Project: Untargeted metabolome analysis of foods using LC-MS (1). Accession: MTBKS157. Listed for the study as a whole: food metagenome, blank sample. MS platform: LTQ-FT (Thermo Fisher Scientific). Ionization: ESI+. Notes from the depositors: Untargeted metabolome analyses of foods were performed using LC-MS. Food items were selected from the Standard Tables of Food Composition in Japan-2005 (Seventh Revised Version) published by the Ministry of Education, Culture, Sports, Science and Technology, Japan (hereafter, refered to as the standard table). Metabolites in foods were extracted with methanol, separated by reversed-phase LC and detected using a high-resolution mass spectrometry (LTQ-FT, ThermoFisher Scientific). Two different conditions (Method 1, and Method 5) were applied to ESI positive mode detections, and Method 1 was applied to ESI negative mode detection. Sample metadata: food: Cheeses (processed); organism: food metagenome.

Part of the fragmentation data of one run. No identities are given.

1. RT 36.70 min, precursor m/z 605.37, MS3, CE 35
very strong, over 60%: [577.431]
strong, 25 to 60%: [492.399]
medium, 5 to 25%: [450.314, 587.484, 474.390, 468.289]

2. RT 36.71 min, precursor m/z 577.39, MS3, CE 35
very strong, over 60%: [372.371, 351.334, 560.467, 492.283]
strong, 25 to 60%: [440.256, 532.350, 447.291, 559.494, 468.323]
medium, 5 to 25%: [337.175, 542.346, 334.314, 450.413, 422.707]

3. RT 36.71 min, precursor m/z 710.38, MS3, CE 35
very strong, over 60%: [482.430, 682.490, 453.098, 692.478, 581.454]
strong, 25 to 60%: [484.275, 425.273, 369.362, 353.173, 340.288]
medium, 5 to 25%: [634.439, 240.139, 466.427, 665.438]

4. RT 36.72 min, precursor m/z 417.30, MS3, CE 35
very strong, over 60%: [229.120, 342.154]
medium, 5 to 25%: [201.020, 152.884, 320.034]

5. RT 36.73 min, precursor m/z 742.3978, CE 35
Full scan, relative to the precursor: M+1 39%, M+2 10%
very strong, over 60%: [496.285, 595.360]
strong, 25 to 60%: [397.287, 643.457, 468.404, 567.469]
medium, 5 to 25%: [383.349, 577.496, 284.184, 478.326, 724.355, 369.195, 365.274, 550.357]

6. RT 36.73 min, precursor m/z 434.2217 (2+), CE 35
very strong, over 60%: [605.400]
strong, 25 to 60%: [263.208, 606.377]
medium, 5 to 25%: [425.447, 321.363, 360.990, 411.430, 577.443, 720.544]
weak, up to 5%: [312.640, 450.336, 264.247]

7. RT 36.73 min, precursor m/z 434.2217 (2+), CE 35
very strong, over 60%: [605.428]
strong, 25 to 60%: [263.125, 606.422]
medium, 5 to 25%: [425.550, 360.911, 321.364, 411.454, 607.444, 577.424, 513.303, 264.222, 468.270]
weak, up to 5%: [720.365, 450.369]

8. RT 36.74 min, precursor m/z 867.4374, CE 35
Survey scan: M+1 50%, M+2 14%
very strong, over 60%: [605.384]
medium, 5 to 25%: [577.470, 849.463, 641.504, 450.362]
weak, up to 5%: [492.277, 587.377]

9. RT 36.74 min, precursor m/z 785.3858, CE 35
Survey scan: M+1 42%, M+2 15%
very strong, over 60%: [710.404]
medium, 5 to 25%: [597.350, 417.215, 453.136, 692.395, 682.541]

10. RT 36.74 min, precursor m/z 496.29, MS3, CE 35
very strong, over 60%: [478.309]
strong, 25 to 60%: [397.285, 468.366, 365.151]
medium, 5 to 25%: [284.203, 450.256, 383.110, 337.147, 320.118, 379.328]

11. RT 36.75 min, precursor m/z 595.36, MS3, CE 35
very strong, over 60%: [577.362, 567.455]
strong, 25 to 60%: [496.326, 478.477, 397.423, 284.160]
medium, 5 to 25%: [423.301, 464.232, 379.389, 482.427, 383.233, 365.170, 395.159, 549.521]

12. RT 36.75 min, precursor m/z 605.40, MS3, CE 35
very strong, over 60%: [577.447]
strong, 25 to 60%: [492.351]
medium, 5 to 25%: [450.333, 587.329, 474.370, 578.463, 468.380]

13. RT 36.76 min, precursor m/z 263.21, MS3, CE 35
very strong, over 60%: [217.165]
strong, 25 to 60%: [166.025]
medium, 5 to 25%: [245.317]

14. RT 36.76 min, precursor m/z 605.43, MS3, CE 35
very strong, over 60%: [577.414]
medium, 5 to 25%: [492.313, 450.324, 578.448, 587.435, 474.286, 468.425]

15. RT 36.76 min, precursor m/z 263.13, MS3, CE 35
very strong, over 60%: [217.041]
strong, 25 to 60%: [166.069]
medium, 5 to 25%: [245.099, 255.618]

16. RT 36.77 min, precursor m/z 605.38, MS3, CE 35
very strong, over 60%: [577.394]
medium, 5 to 25%: [492.272, 450.387, 587.402, 474.339]
weak, up to 5%: [468.305, 379.396]

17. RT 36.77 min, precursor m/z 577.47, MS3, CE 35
very strong, over 60%: [372.374, 351.364]
strong, 25 to 60%: [492.328, 560.413, 440.414, 559.449, 447.361, 532.383]
medium, 5 to 25%: [468.363, 334.321, 542.399]
weak, up to 5%: [498.183, 339.415, 337.355]

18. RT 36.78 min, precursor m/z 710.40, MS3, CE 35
very strong, over 60%: [482.342, 453.168, 581.474, 692.388, 682.477, 425.245]
strong, 25 to 60%: [353.312, 484.379, 634.380, 340.229, 369.356]
medium, 5 to 25%: [579.349, 597.336, 341.968]

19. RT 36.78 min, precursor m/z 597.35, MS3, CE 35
very strong, over 60%: [371.236, 369.280]
strong, 25 to 60%: [579.330, 569.365, 467.983, 549.393]
medium, 5 to 25%: [423.174, 240.189, 343.155, 521.278, 468.617, 500.298, 340.397, 222.397]

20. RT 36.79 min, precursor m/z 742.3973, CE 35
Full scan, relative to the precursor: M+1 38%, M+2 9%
very strong, over 60%: [595.412, 496.299]
strong, 25 to 60%: [397.266, 468.339, 643.398]
medium, 5 to 25%: [567.385, 383.305, 478.273, 284.187, 577.385, 724.468, 464.307, 365.168, 369.269]

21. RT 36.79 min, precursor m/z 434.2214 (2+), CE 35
very strong, over 60%: [605.403]
strong, 25 to 60%: [263.125, 606.430]
medium, 5 to 25%: [411.441, 425.515, 360.897, 321.361, 720.465, 577.411]
weak, up to 5%: [450.333, 264.146, 513.360, 312.825]

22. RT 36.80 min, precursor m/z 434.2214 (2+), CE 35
very strong, over 60%: [605.394]
strong, 25 to 60%: [263.168, 606.411]
medium, 5 to 25%: [360.954, 321.335, 411.580, 425.304, 264.213, 577.432, 425.916]
weak, up to 5%: [720.497, 450.321, 312.815]

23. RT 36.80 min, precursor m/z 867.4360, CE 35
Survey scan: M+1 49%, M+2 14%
very strong, over 60%: [605.391]
medium, 5 to 25%: [577.456, 849.553, 450.351, 641.591]
weak, up to 5%: [492.284, 587.415]

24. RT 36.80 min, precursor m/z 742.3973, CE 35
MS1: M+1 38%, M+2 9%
very strong, over 60%: [496.329, 595.389]
strong, 25 to 60%: [397.254, 643.397, 596.383]
medium, 5 to 25%: [497.387, 468.349, 567.419, 383.296, 478.332, 284.134, 577.381, 724.460, 365.205]

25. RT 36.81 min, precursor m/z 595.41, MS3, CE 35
very strong, over 60%: [577.404]
strong, 25 to 60%: [496.215, 567.374, 397.307]
medium, 5 to 25%: [464.254, 284.127, 478.398, 482.334, 379.342, 549.365]
weak, up to 5%: [365.202, 423.145, 550.439]

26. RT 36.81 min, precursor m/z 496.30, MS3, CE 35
very strong, over 60%: [478.402, 397.275]
strong, 25 to 60%: [468.292, 365.265, 284.185]
medium, 5 to 25%: [450.376, 379.286, 320.170, 383.369, 342.296, 337.081]
weak, up to 5%: [351.370]

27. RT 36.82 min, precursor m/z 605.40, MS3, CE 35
very strong, over 60%: [577.415]
strong, 25 to 60%: [492.295]
medium, 5 to 25%: [450.333, 587.360, 474.325, 578.369, 468.257]

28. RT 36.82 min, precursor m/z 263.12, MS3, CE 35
very strong, over 60%: [166.028, 217.194]
medium, 5 to 25%: [245.064]

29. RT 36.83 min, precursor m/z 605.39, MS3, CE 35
very strong, over 60%: [577.408]
medium, 5 to 25%: [492.397, 450.379, 587.395, 578.524, 468.320, 474.307]

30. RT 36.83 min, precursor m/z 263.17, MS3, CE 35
very strong, over 60%: [166.076, 217.011]
strong, 25 to 60%: [245.188]
medium, 5 to 25%: [201.142]
weak, up to 5%: [217.621, 116.002]

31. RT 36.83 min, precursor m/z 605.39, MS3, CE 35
very strong, over 60%: [577.386]
medium, 5 to 25%: [492.285, 450.413, 587.438, 474.355, 468.420]

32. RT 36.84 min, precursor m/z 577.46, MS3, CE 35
very strong, over 60%: [492.411, 372.361, 351.382]
strong, 25 to 60%: [440.361, 560.527, 532.427, 559.530, 447.288]
medium, 5 to 25%: [542.406, 468.306, 355.229, 337.315, 450.224, 226.203]

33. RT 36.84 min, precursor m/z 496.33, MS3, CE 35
very strong, over 60%: [478.292, 397.362]
strong, 25 to 60%: [468.403, 365.143]
medium, 5 to 25%: [284.084, 450.267, 320.198, 383.291, 379.209, 337.274]
weak, up to 5%: [342.321]

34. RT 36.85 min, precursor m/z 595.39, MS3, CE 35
very strong, over 60%: [577.425]
strong, 25 to 60%: [567.324, 496.361, 397.172]
medium, 5 to 25%: [478.309, 284.119, 482.303, 464.178, 383.204, 379.163, 550.609]
weak, up to 5%: [450.349, 441.374, 423.254]

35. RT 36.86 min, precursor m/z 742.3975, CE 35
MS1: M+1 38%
very strong, over 60%: [496.389, 595.348]
strong, 25 to 60%: [397.272, 643.454, 567.505]
medium, 5 to 25%: [468.370, 383.218, 478.326, 284.185, 577.414, 724.502, 365.230, 369.200, 464.264]

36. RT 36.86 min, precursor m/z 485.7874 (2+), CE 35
very strong, over 60%: [758.516]
medium, 5 to 25%: [759.590, 213.062, 379.914, 477.244, 515.403, 644.465, 436.456, 779.431, 184.961, 468.642]
weak, up to 5%: [288.285]

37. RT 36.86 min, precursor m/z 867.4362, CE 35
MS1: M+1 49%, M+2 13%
very strong, over 60%: [605.358]
strong, 25 to 60%: [606.438]
medium, 5 to 25%: [577.424, 450.360, 849.479, 641.410, 578.461]
weak, up to 5%: [850.562, 492.285]

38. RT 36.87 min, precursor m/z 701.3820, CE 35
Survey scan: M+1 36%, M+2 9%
very strong, over 60%: [684.387, 667.364, 570.290]
strong, 25 to 60%: [683.485, 553.071, 666.293, 456.263]
medium, 5 to 25%: [489.288, 649.519, 536.327, 439.275, 571.206, 648.847, 656.472]

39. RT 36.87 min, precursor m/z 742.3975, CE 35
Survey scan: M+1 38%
very strong, over 60%: [496.313, 595.375, 497.365, 596.371]
strong, 25 to 60%: [397.236, 643.389, 468.312]
medium, 5 to 25%: [284.182, 567.388, 478.284, 383.224, 644.368, 568.344, 469.461]

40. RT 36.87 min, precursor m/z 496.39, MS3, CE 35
very strong, over 60%: [478.403, 397.224]
strong, 25 to 60%: [468.366, 365.267, 284.226]
medium, 5 to 25%: [450.326, 477.800, 337.259, 351.273, 320.004]
weak, up to 5%: [369.279, 383.390]

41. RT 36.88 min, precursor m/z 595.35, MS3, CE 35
very strong, over 60%: [577.353]
strong, 25 to 60%: [567.353, 496.349, 397.225, 464.274]
medium, 5 to 25%: [478.188, 284.149, 482.297, 423.110, 468.178, 383.176, 450.671]
weak, up to 5%: [365.104, 441.353]

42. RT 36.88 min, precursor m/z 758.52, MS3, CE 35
very strong, over 60%: [741.474]
strong, 25 to 60%: [515.418]
medium, 5 to 25%: [740.569, 742.513, 498.366, 723.542, 471.202, 357.933, 724.600, 454.317, 644.631]
weak, up to 5%: [341.049, 339.144, 340.099]

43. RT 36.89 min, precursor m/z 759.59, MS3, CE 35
very strong, over 60%: [742.586]
strong, 25 to 60%: [516.288, 741.923, 515.447]
medium, 5 to 25%: [436.485, 725.210, 724.545, 244.111, 455.415, 499.515, 341.202, 540.457, 672.554, 700.565]

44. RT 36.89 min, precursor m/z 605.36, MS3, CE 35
very strong, over 60%: [577.412]
medium, 5 to 25%: [492.267, 450.313, 587.347, 474.251, 468.415, 578.505]

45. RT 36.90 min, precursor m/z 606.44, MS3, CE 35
very strong, over 60%: [578.429]
medium, 5 to 25%: [493.377, 577.580, 588.407, 451.453, 469.495, 492.311, 475.413, 450.573]

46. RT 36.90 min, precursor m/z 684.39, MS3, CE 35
very strong, over 60%: [667.467, 666.451]
strong, 25 to 60%: [472.208, 649.212]
medium, 5 to 25%: [536.239, 508.267, 439.310, 639.329, 455.341, 554.308, 553.417, 571.348, 656.325, 621.401]

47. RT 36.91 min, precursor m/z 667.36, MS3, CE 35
very strong, over 60%: [536.181, 649.336]
strong, 25 to 60%: [455.227, 508.373, 554.217, 621.315, 568.277, 622.329, 639.368]
medium, 5 to 25%: [439.147, 411.325, 537.077, 550.274, 520.074]

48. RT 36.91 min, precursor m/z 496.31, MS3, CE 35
very strong, over 60%: [478.358]
strong, 25 to 60%: [397.344, 468.287, 365.242, 284.206]
medium, 5 to 25%: [450.353, 337.144, 379.127, 320.137]

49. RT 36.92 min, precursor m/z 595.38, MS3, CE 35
very strong, over 60%: [577.437]
strong, 25 to 60%: [496.376, 567.379, 397.201]
medium, 5 to 25%: [464.335, 478.376, 284.201, 482.308, 550.594, 365.142, 450.388, 549.383, 379.209, 423.103]

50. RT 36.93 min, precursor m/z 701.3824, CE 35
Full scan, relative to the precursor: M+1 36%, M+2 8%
very strong, over 60%: [684.367, 667.337, 570.282]
strong, 25 to 60%: [683.502, 666.346, 553.244, 456.187]
medium, 5 to 25%: [649.196, 489.302, 536.319, 656.433, 571.332, 472.311, 439.272]

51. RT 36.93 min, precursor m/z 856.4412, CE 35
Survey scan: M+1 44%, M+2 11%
very strong, over 60%: [643.407]
medium, 5 to 25%: [709.477, 610.390, 496.343]
weak, up to 5%: [692.447]

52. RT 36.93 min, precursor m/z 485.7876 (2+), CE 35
very strong, over 60%: [758.514]
medium, 5 to 25%: [759.583, 477.194, 212.972, 644.466, 379.833, 185.097, 515.457, 779.280, 436.497, 288.210]
weak, up to 5%: [666.363]

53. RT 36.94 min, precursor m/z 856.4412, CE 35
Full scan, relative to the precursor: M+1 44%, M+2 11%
very strong, over 60%: [643.417]
strong, 25 to 60%: [644.400]
medium, 5 to 25%: [709.448, 610.396, 710.490]
weak, up to 5%: [692.405]

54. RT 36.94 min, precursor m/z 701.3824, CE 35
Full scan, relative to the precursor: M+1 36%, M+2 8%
very strong, over 60%: [684.387, 667.337, 570.271]
strong, 25 to 60%: [683.493, 456.205, 666.401, 685.424, 553.305, 571.279]
medium, 5 to 25%: [668.425, 489.271, 649.312, 536.210, 554.260]

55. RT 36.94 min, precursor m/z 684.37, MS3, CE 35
very strong, over 60%: [667.406]
strong, 25 to 60%: [666.298]
medium, 5 to 25%: [553.216, 472.372, 649.431, 571.253, 639.405, 536.428, 569.532, 551.995, 456.287, 554.200, 508.333, 638.305]

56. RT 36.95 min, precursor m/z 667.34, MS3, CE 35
very strong, over 60%: [649.287, 536.225, 508.199]
strong, 25 to 60%: [455.264, 639.322, 554.245, 621.445]
medium, 5 to 25%: [622.271, 439.172, 438.069, 537.144, 411.265, 567.786, 568.411]

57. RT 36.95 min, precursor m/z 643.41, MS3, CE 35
very strong, over 60%: [496.297]
strong, 25 to 60%: [397.284]
medium, 5 to 25%: [468.382, 478.422, 284.191, 369.345, 625.442, 365.212, 450.357]

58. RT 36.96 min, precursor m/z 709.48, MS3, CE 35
very strong, over 60%: [692.362]
strong, 25 to 60%: [593.290, 674.365]
medium, 5 to 25%: [691.669, 681.478, 496.358, 610.507, 397.231, 575.158, 579.037, 664.236, 284.244, 478.249]
weak, up to 5%: [547.204]

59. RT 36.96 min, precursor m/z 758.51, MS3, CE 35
very strong, over 60%: [741.376]
strong, 25 to 60%: [515.500]
medium, 5 to 25%: [742.488, 471.308, 723.697, 358.209, 724.494, 584.388]
weak, up to 5%: [644.566, 498.406]

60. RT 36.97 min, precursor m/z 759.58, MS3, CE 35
very strong, over 60%: [742.486]
strong, 25 to 60%: [516.447, 515.702, 741.589]
medium, 5 to 25%: [725.672, 402.594, 724.383, 471.567, 694.719, 454.967]
weak, up to 5%: [567.468, 658.066, 717.358, 699.345]
